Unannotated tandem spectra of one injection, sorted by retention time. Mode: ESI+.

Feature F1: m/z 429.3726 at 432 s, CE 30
[57.070,116] / [69.070,24] / [71.086,112] / [81.070,33] / [83.086,27] / [85.101,67] / [95.086,47] / [109.101,25] / [149.096,65] / [163.112,183] / [164.083,36] / [165.091,999] / [175.112,61] / [177.091,83] / [189.128,22] / [191.107,115] / [201.127,38] / [205.122,135] / [219.138,89] / [233.154,52] / [247.170,25] / [275.200,26] / [289.216,30] / [303.233,31] / [317.249,24] / [401.340,37] / [429.373,177]

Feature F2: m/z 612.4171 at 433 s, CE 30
[68.047,47] / [73.047,11] / [89.060,6] / [204.102,10] / [355.067,10] / [356.071,7] / [357.068,12] / [594.577,9] / [612.416,999]

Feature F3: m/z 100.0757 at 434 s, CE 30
[59.060,40] / [100.076,999]

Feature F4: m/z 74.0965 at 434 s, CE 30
[46.065,43] / [74.096,999]

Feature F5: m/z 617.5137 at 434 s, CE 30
[67.054,154] / [69.070,152] / [81.070,283] / [83.086,178] / [93.070,103] / [95.085,312] / [97.101,145] / [107.086,91] / [109.101,168] / [119.085,64] / [121.101,155] / [123.117,133] / [133.101,85] / [135.117,141] / [137.132,92] / [147.116,66] / [149.133,130] / [151.148,67] / [163.148,84] / [187.148,65] / [261.221,115] / [335.257,95] / [339.290,139] / [525.466,186] / [543.477,182] / [599.503,253] / [602.457,196] / [617.508,999]

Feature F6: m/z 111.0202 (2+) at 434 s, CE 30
[69.994,75] / [78.999,410] / [79.997,38] / [83.997,153] / [88.004,197] / [90.507,999] / [91.009,63] / [91.505,74] / [98.000,40] / [99.512,470] / [100.014,34] / [100.510,36] / [111.020,536] / [115.964,127] / [131.533,38] / [133.975,44] / [138.980,73]

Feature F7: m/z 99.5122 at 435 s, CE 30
[58.029,573] / [69.034,999] / [72.081,865]

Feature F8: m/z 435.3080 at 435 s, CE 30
[57.070,12] / [71.085,9] / [85.101,7] / [89.060,7] / [161.132,7] / [257.227,17] / [435.308,999]

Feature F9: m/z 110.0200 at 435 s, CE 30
[42.034,359] / [68.993,77] / [69.994,93] / [77.999,539] / [78.999,779] / [82.997,36] / [83.997,136] / [87.004,266] / [88.004,999] / [89.008,563] / [90.008,70] / [91.009,24] / [97.010,53] / [98.000,25] / [98.014,192] / [99.014,28] / [110.020,697]

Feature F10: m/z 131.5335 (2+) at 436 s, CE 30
[69.994,45] / [78.999,158] / [79.997,22] / [83.997,48] / [86.096,114] / [88.004,100] / [90.507,999] / [91.009,59] / [91.505,114] / [99.512,570] / [100.014,34] / [100.510,62] / [111.020,807] / [111.522,68] / [112.018,92] / [115.964,50] / [131.533,80] / [133.975,26] / [138.980,42]

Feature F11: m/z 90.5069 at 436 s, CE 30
[44.050,999] / [49.059,92] / [72.081,107]

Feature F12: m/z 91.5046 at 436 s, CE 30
[40.303,882] / [43.956,878] / [66.311,985] / [89.002,999]

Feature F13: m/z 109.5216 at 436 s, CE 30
[42.034,184] / [68.993,96] / [77.001,47] / [77.999,731] / [82.997,51] / [86.006,30] / [87.004,415] / [89.008,999] / [90.009,43] / [98.014,351]

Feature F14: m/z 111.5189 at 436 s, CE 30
[42.034,244] / [69.994,132] / [70.992,51] / [78.999,999] / [79.997,410] / [83.997,464] / [84.994,180] / [88.004,499] / [89.002,189] / [91.009,121] / [93.002,61] / [94.000,29] / [98.000,135] / [98.998,71] / [100.013,50]

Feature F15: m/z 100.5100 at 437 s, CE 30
[59.060,999] / [60.044,123] / [72.081,40]

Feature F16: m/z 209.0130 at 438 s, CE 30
[81.070,23] / [117.960,999] / [126.960,180] / [135.971,27] / [140.974,25] / [144.970,30] / [149.059,33] / [150.066,92] / [158.986,152] / [166.098,25] / [166.118,23] / [167.082,35] / [167.100,33] / [167.986,293] / [185.996,104] / [209.013,111]

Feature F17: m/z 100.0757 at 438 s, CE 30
[59.060,30] / [100.076,999]

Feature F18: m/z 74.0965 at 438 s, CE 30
[46.065,47] / [74.096,999]

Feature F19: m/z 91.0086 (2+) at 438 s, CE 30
[68.733,769] / [77.634,790] / [79.498,999] / [91.006,910] / [100.692,870] / [175.824,817]

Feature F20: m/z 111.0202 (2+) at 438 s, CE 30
[69.994,66] / [78.999,421] / [79.497,48] / [79.997,42] / [83.997,187] / [88.004,194] / [88.503,24] / [90.507,999] / [91.006,118] / [91.505,72] / [98.000,39] / [99.512,569] / [100.012,59] / [100.510,41] / [111.020,560] / [115.964,129] / [131.534,51] / [133.975,48] / [138.980,70]

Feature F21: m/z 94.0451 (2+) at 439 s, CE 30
[53.018,56] / [62.024,449] / [62.524,54] / [67.022,30] / [71.029,443] / [71.530,56] / [73.532,827] / [74.033,116] / [82.014,40] / [82.537,721] / [83.038,109] / [94.045,999] / [100.112,18] / [102.553,24] / [114.558,74] / [117.139,24]

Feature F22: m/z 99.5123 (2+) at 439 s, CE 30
[100.076,999] / [100.112,71]

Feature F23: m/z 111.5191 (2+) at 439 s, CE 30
[69.994,73] / [70.991,32] / [78.999,469] / [79.498,76] / [79.997,150] / [83.997,202] / [84.495,26] / [84.995,66] / [88.004,181] / [88.503,23] / [89.002,71] / [90.507,999] / [91.006,141] / [91.505,387] / [93.002,24] / [98.000,30] / [99.512,489] / [100.012,66] / [100.510,189] / [111.520,82] / [115.964,117] / [117.959,41] / [131.534,34] / [133.975,54] / [138.980,70] / [140.975,29]

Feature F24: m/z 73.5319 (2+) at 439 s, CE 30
[47.318,798] / [83.961,818] / [84.398,816] / [93.926,999]

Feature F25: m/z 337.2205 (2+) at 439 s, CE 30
[79.054,116] / [81.070,999] / [82.078,120] / [83.086,239] / [93.070,169] / [95.086,665] / [96.094,134] / [97.101,145] / [107.085,112] / [109.101,305] / [121.101,137] / [123.117,151] / [135.117,97] / [170.994,120] / [185.011,148] / [189.006,110] / [199.027,79] / [199.133,123] / [212.022,101] / [213.149,156] / [225.041,94] / [227.164,170] / [239.058,77] / [241.180,114] / [254.855,123] / [263.237,94] / [272.868,113] / [295.884,79]

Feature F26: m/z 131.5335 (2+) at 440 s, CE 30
[69.994,57] / [78.999,154] / [83.997,51] / [88.004,63] / [90.507,999] / [91.009,55] / [91.505,117] / [99.512,453] / [100.014,29] / [100.510,53] / [111.020,584] / [111.522,48] / [112.018,63] / [115.964,48] / [131.533,40] / [138.980,33]

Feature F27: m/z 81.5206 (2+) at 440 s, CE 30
[40.547,123] / [42.034,195] / [49.499,162] / [53.170,119] / [54.034,375] / [56.965,327] / [58.505,205] / [61.007,724] / [61.509,142] / [67.510,192] / [70.013,999] / [71.072,110] / [79.018,557] / [79.055,126] / [81.521,781] / [90.526,505] / [101.328,122] / [102.034,408] / [147.775,102]

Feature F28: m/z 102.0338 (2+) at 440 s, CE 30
[49.499,70] / [56.965,100] / [58.505,55] / [61.007,854] / [61.509,30] / [70.013,986] / [70.515,38] / [79.018,310] / [81.521,999] / [82.023,59] / [90.526,294] / [91.028,23] / [102.034,331] / [122.547,30]

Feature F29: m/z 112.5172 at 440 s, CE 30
[42.034,209] / [70.991,108] / [71.990,25] / [79.997,999] / [80.995,121] / [84.994,470] / [85.993,52] / [89.002,480] / [90.001,71] / [92.006,188] / [94.000,67] / [98.998,115] / [100.957,24] / [101.011,98]

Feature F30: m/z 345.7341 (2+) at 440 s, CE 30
[81.070,891] / [83.085,571] / [85.101,566] / [93.070,146] / [95.086,999] / [97.101,210] / [109.101,594] / [121.102,156] / [123.117,304] / [149.133,155] / [161.133,144] / [177.040,185] / [185.011,160] / [189.006,141] / [209.084,161] / [215.022,166] / [229.036,149] / [239.237,181] / [243.017,274] / [245.033,184] / [248.948,158] / [257.032,277] / [281.881,159] / [313.094,256] / [338.167,177] / [409.187,221] / [411.205,532] / [412.207,177]

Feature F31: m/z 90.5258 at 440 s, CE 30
[42.031,896] / [76.913,826] / [79.498,999]

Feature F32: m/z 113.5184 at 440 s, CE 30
[42.034,218] / [71.990,129] / [72.990,27] / [80.995,999] / [81.995,234] / [85.993,364] / [86.993,97] / [90.001,538] / [91.001,130] / [92.005,39] / [93.005,131] / [94.999,45] / [99.997,94] / [101.011,25] / [102.011,60]

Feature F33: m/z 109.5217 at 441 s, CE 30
[42.034,150] / [77.998,60] / [87.003,25] / [89.008,999] / [98.014,310]

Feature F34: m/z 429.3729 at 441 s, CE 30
[57.070,103] / [69.070,25] / [71.086,113] / [81.070,33] / [83.086,31] / [85.101,72] / [95.085,39] / [109.101,26] / [149.096,69] / [163.112,162] / [164.083,65] / [165.091,999] / [175.112,56] / [177.091,87] / [187.112,23] / [191.107,101] / [201.128,38] / [205.122,158] / [215.143,24] / [219.138,92] / [233.154,39] / [247.169,28] / [261.186,23] / [275.201,25] / [289.216,27] / [303.231,34] / [401.340,31] / [429.373,182]

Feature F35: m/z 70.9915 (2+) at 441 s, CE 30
[41.754,914] / [43.655,916] / [63.342,921] / [74.324,999] / [112.725,993] / [127.421,977]

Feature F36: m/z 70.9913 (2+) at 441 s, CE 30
[42.034,999] / [51.057,855] / [55.055,526] / [68.651,540] / [77.420,462] / [82.983,487] / [88.179,518] / [142.170,522]

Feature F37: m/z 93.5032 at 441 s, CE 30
[42.034,47] / [53.019,111] / [62.024,999] / [67.022,144] / [71.029,791] / [74.033,26] / [82.014,106] / [83.038,24]

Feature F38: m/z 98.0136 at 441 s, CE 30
[56.965,999] / [70.065,23]

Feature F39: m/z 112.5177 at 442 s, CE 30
[42.034,199] / [70.991,160] / [71.991,28] / [79.997,999] / [80.995,158] / [84.994,438] / [85.993,59] / [89.002,437] / [90.001,56] / [92.006,200] / [94.000,54] / [98.997,110] / [101.011,84]

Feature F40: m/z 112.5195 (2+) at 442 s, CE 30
[70.991,72] / [79.997,493] / [80.498,28] / [80.995,51] / [84.994,224] / [85.993,29] / [89.002,221] / [90.001,28] / [91.505,999] / [92.006,107] / [92.503,144] / [98.998,56] / [100.510,520] / [101.011,51] / [101.509,68] / [112.519,65] / [117.960,112] / [132.531,41] / [135.971,45] / [140.976,79]

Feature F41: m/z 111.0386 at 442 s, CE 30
[42.034,212] / [69.994,128] / [78.999,999] / [79.997,75] / [83.997,454] / [84.995,34] / [88.004,479] / [89.001,36] / [91.006,172] / [93.002,40] / [98.000,120] / [100.011,82]

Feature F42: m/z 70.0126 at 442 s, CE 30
[47.969,948] / [48.298,869] / [65.968,999]

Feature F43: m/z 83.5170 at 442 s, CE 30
[42.034,999] / [43.037,25]

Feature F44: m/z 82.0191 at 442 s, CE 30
[45.000,327] / [56.965,453] / [61.007,999] / [70.013,782]

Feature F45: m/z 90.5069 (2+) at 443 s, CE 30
[47.220,663] / [53.132,698] / [55.295,837] / [58.731,787] / [79.498,999] / [128.610,722] / [139.126,797]

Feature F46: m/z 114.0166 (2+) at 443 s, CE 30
[72.990,118] / [73.532,21] / [80.995,61] / [81.498,61] / [81.995,519] / [82.497,22] / [82.994,29] / [85.993,26] / [86.993,97] / [90.001,49] / [90.503,48] / [91.001,366] / [92.503,101] / [93.005,156] / [93.503,999] / [94.005,49] / [94.502,23] / [101.509,72] / [102.011,116] / [102.509,565] / [103.010,42] / [114.017,580] / [119.957,24] / [121.957,130] / [134.530,38] / [139.967,59] / [144.972,61] / [162.983,26]

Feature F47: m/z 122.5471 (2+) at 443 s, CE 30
[56.965,37] / [61.007,874] / [61.509,37] / [70.013,857] / [70.514,41] / [79.018,227] / [81.521,999] / [82.023,59] / [90.526,278] / [102.034,302] / [102.536,21] / [122.547,31] / [124.087,81]

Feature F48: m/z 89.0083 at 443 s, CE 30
[42.034,147] / [46.065,204] / [72.044,293] / [77.999,191] / [87.004,166] / [89.009,999]

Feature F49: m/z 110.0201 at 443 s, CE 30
[42.034,339] / [68.993,40] / [69.994,125] / [77.999,173] / [78.999,999] / [82.997,23] / [83.997,247] / [87.004,58] / [88.004,642] / [89.008,560] / [93.002,21] / [97.010,24] / [98.001,39] / [98.014,150] / [110.020,100]

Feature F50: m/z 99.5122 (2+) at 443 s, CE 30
[98.984,8] / [100.076,999] / [100.112,23]

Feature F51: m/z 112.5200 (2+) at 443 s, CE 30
[70.991,81] / [79.997,410] / [80.498,33] / [80.995,47] / [84.995,183] / [89.002,198] / [90.001,35] / [91.505,999] / [92.006,87] / [92.503,120] / [93.999,28] / [98.998,52] / [100.510,461] / [101.011,40] / [101.509,68] / [112.519,68] / [117.960,113] / [132.531,24] / [135.970,43] / [140.976,67]

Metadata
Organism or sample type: Lacticaseibacillus casei
Instrument: Thermo Orbitrap Exploris 120
Run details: genotype: wild type; time: 2 hours; dose: 1.5 mM; material: bacterial cells; medium: MRS; treatment: hydrogen peroxide oxidative stress; method: positive ion mode, reversed phase
Project: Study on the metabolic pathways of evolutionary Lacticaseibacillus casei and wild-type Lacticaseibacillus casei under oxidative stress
